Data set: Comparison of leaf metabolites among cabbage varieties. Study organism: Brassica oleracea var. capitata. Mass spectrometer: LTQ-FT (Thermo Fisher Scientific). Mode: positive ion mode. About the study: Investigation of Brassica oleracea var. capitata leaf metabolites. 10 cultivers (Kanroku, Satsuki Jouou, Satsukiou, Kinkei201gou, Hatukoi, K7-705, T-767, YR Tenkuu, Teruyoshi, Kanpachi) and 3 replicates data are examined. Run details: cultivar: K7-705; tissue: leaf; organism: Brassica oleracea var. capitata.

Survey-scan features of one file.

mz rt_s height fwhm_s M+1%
235.180 2550 5.5e5 41 -
380.032 2556 1.9e5 10 -
378.035 2566 6.9e5 30 13
685.480 2572 2.9e5 584 -
711.496 2572 1.3e5 595 -
236.184 2574 1.1e5 10 -
235.180 2580 5.4e5 30 22
236.184 2594 1.2e5 42 -
378.035 2596 6.6e5 8 15
713.512 2606 8.3e4 507 -
378.035 2608 6.6e5 12 -
540.612 2608 1.1e5 386 -
380.032 2612 2.3e5 16 -
235.180 2614 5.7e5 18 -
687.496 2614 1.3e5 539 -
686.484 2624 1.1e5 589 -
378.035 2626 7.0e5 17 -
712.500 2626 7.6e4 484 -
235.180 2628 5.5e5 19 5
378.035 2639 6.9e5 15 14
955.619 2639 1.3e5 73 33
613.483 2645 2.7e5 73 33
380.032 2645 2.2e5 44 20
775.536 2647 7.6e4 71 -
236.184 2649 1.1e5 17 -
954.616 2651 2.3e5 75 -
379.038 2662 9.3e4 11 -
235.180 2664 5.5e5 25 -
380.032 2666 2.0e5 10 -
378.035 2678 7.1e5 33 -
235.180 2678 5.4e5 15 24
709.481 2678 1.8e5 567 -
380.032 2680 2.1e5 15 -
235.180 2685 5.5e5 12 24
716.568 2685 1.0e5 80 -
378.035 2687 7.1e5 14 -
235.180 2697 5.5e5 22 23
377.041 2711 1.3e5 99 8
702.507 2717 9.8e4 535 -
726.507 2721 8.2e4 522 -
378.035 2723 7.4e5 77 -
235.180 2723 5.5e5 32 24
380.032 2723 2.3e5 20 -
704.523 2729 5.8e4 436 -
236.184 2733 1.2e5 12 -
377.041 2737 1.3e5 24 -
380.032 2741 2.0e5 24 21
235.180 2753 5.4e5 8 23
380.032 2757 2.1e5 16 -
377.041 2759 1.4e5 30 -
378.031 2763 7.9e4 50 -
710.484 2765 7.3e4 468 -
236.184 2776 1.3e5 20 -
379.038 2776 9.6e4 81 -
235.180 2792 5.6e5 21 3
707.464 2792 2.7e5 267 43
380.032 2792 2.1e5 29 19
377.041 2792 1.4e5 23 -
236.184 2798 1.2e5 14 -
378.035 2806 7.1e5 12 14
235.180 2808 5.5e5 16 22
377.041 2817 1.5e5 43 -
380.032 2823 2.1e5 31 -
379.038 2825 9.8e4 8 -
235.180 2827 5.8e5 14 -
379.038 2831 9.7e4 14 -
236.184 2833 1.2e5 12 -
378.035 2843 7.3e5 10 -
724.492 2843 1.3e5 258 39
235.180 2845 5.8e5 17 24
380.032 2849 2.2e5 25 21
235.180 2851 5.9e5 31 24
236.184 2859 1.1e5 14 7
379.038 2859 1.0e5 20 -
378.035 2867 8.1e5 37 -
376.042 2867 8.1e4 155 15
379.038 2874 9.9e4 16 -
716.568 2880 3.2e5 53 37
379.038 2880 1.1e5 37 -
380.032 2884 2.2e5 38 23
378.035 2894 7.4e5 14 -
236.184 2896 1.4e5 26 -
378.035 2902 7.0e5 10 -
380.032 2910 2.2e5 33 20
378.035 2912 7.6e5 23 -
235.180 2929 5.8e5 23 23
236.184 2939 1.3e5 15 4
235.180 2946 5.8e5 21 5
378.035 2955 7.5e5 34 -
235.180 2957 5.8e5 15 -
380.032 2965 2.2e5 45 -
379.038 2965 1.1e5 70 -
376.043 2965 8.2e4 45 -
403.232 2967 1.8e5 11 22
747.505 2968 1.0e5 30 -
380.032 2970 2.2e5 8 -
586.455 2970 9.8e4 30 28
764.531 2972 2.6e5 32 55
585.451 2978 2.7e5 30 -
769.486 2980 5.8e4 34 38
